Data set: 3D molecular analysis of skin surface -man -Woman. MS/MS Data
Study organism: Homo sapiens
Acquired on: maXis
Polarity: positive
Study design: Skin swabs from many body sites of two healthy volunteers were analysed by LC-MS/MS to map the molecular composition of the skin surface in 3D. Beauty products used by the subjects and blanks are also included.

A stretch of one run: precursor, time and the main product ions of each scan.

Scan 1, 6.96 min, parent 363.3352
moz = np.array([361.3618, 336.9077, 163.0270, 361.1330, 360.4036, 317.1203, 226.9454, 215.8626, 249.0349, 315.2028, 270.3173, 347.2892, 321.2331, 361.2408, 219.8596, 296.7617, 213.0421, 350.1316, 361.1935])
height = np.array([100, 29, 28, 28, 28, 27, 26, 24, 23, 23, 22, 22, 21, 21, 19, 15, 15, 11, 7])

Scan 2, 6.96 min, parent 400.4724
moz = np.array([311.2950, 305.0868, 226.2126, 98.1367, 337.7117, 341.9334, 235.9178, 312.2958, 355.2059, 332.9387, 365.2358, 371.0654, 400.4719, 309.0476, 237.8041, 339.2675, 230.0412, 265.7730, 395.4349])
height = np.array([100, 21, 19, 17, 16, 16, 15, 14, 14, 13, 13, 12, 12, 11, 11, 11, 11, 9, 8])

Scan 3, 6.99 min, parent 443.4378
moz = np.array([441.2166, 441.7605, 249.0316, 388.1329, 425.3586, 132.0888, 435.3557, 441.2668, 357.1358, 439.9762, 441.3002, 351.8461, 261.1320, 370.3334, 441.3629, 378.2130, 437.3633, 295.8538, 237.8469])
height = np.array([100, 90, 87, 78, 76, 71, 71, 57, 56, 54, 44, 43, 41, 41, 27, 25, 21, 10, 8])

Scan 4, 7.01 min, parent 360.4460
moz = np.array([349.8932, 325.1677, 358.1480, 193.0013, 241.0026, 96.9380, 171.1355, 268.3090, 158.9649, 269.3004, 276.9127, 297.1798, 308.2155, 219.0577, 264.1081, 135.1177, 358.2233, 358.3741, 128.9949, 341.3043, 271.9717, 358.0388])
height = np.array([100, 98, 92, 85, 83, 80, 78, 76, 75, 75, 73, 69, 64, 63, 61, 58, 54, 47, 42, 36, 27, 27])

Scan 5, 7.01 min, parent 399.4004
moz = np.array([311.2927, 264.9560, 185.0087, 356.9553, 357.1922, 185.0791, 397.2330, 133.0671, 299.8957, 397.2607, 327.1332, 111.0794, 135.0021, 135.9238, 279.2253, 313.2943, 355.1832, 363.0296, 397.2885, 314.3623, 365.2241, 395.0944])
height = np.array([100, 60, 57, 57, 56, 51, 51, 49, 43, 43, 42, 41, 41, 38, 34, 34, 34, 34, 33, 31, 29, 26])

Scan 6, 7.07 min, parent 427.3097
moz = np.array([182.1970, 425.3000, 275.2204, 319.0901, 243.0428, 409.3605, 168.9615, 415.3159, 425.2671, 312.1336, 334.1671, 314.9981, 427.3156, 337.2038, 362.2343, 226.9525, 366.1340, 149.0426, 345.2271, 425.3592, 125.0951, 247.2923])
height = np.array([100, 94, 80, 71, 69, 67, 64, 63, 63, 61, 61, 60, 59, 57, 57, 56, 56, 54, 54, 54, 53, 53])

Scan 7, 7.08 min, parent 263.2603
moz = np.array([261.1287, 243.2042, 218.9461, 239.9169, 160.0733, 197.9784, 205.9578])
height = np.array([100, 28, 27, 20, 14, 12, 11])

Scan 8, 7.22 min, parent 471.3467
moz = np.array([181.0813, 338.7253, 442.9824, 456.3997, 382.9527, 469.2669, 159.1281, 431.3300, 144.9344, 142.9340, 464.4176, 334.8146, 471.3409, 313.8089, 321.9717, 469.3230, 443.7701, 469.3704, 467.9963, 129.0537, 460.2462, 398.2094])
height = np.array([100, 96, 96, 96, 94, 94, 87, 83, 81, 79, 77, 74, 70, 66, 57, 57, 53, 53, 32, 28, 28, 21])

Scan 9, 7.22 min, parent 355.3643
moz = np.array([331.2979, 313.2957, 302.9220, 135.0022, 295.2796, 287.7648, 229.1307, 235.8811, 115.0590, 251.1305, 123.1156, 187.1068, 125.1351, 225.0529, 119.0847, 273.8586, 314.2925, 317.2053, 227.2162, 132.0866, 213.0624, 332.3437])
height = np.array([100, 67, 64, 62, 62, 60, 57, 57, 53, 53, 49, 49, 46, 46, 45, 45, 44, 44, 43, 42, 42, 40])

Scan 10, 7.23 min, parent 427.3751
moz = np.array([347.3177, 348.3128, 425.3574, 151.0975, 288.9236, 294.2101, 155.1747, 311.2903, 425.2850, 407.3016, 307.1895, 291.1669, 321.8503, 273.1774, 345.8298, 414.8333, 179.0415, 231.0442, 350.6568, 311.3148, 427.3803, 413.0844])
height = np.array([100, 64, 24, 21, 21, 19, 19, 19, 18, 17, 16, 16, 16, 14, 14, 14, 14, 12, 9, 7, 6, 4])

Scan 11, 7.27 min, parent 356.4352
moz = np.array([338.3404, 339.3411, 123.1165, 303.3046, 321.3141, 226.9525, 321.6796, 331.3136, 109.1046, 199.1812, 195.1303, 288.9407, 296.2822, 354.2617, 268.7266, 173.9401, 229.0315, 240.2375, 322.3272, 309.1632, 314.2992, 226.2217])
height = np.array([100, 42, 26, 21, 21, 18, 17, 17, 16, 16, 15, 15, 15, 15, 14, 14, 14, 14, 14, 14, 14, 13])

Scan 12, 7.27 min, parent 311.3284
moz = np.array([284.6848, 252.1438, 98.8892, 137.9566, 294.9001, 306.1583, 309.1282, 306.8968])
height = np.array([100, 73, 64, 64, 59, 59, 59, 52])
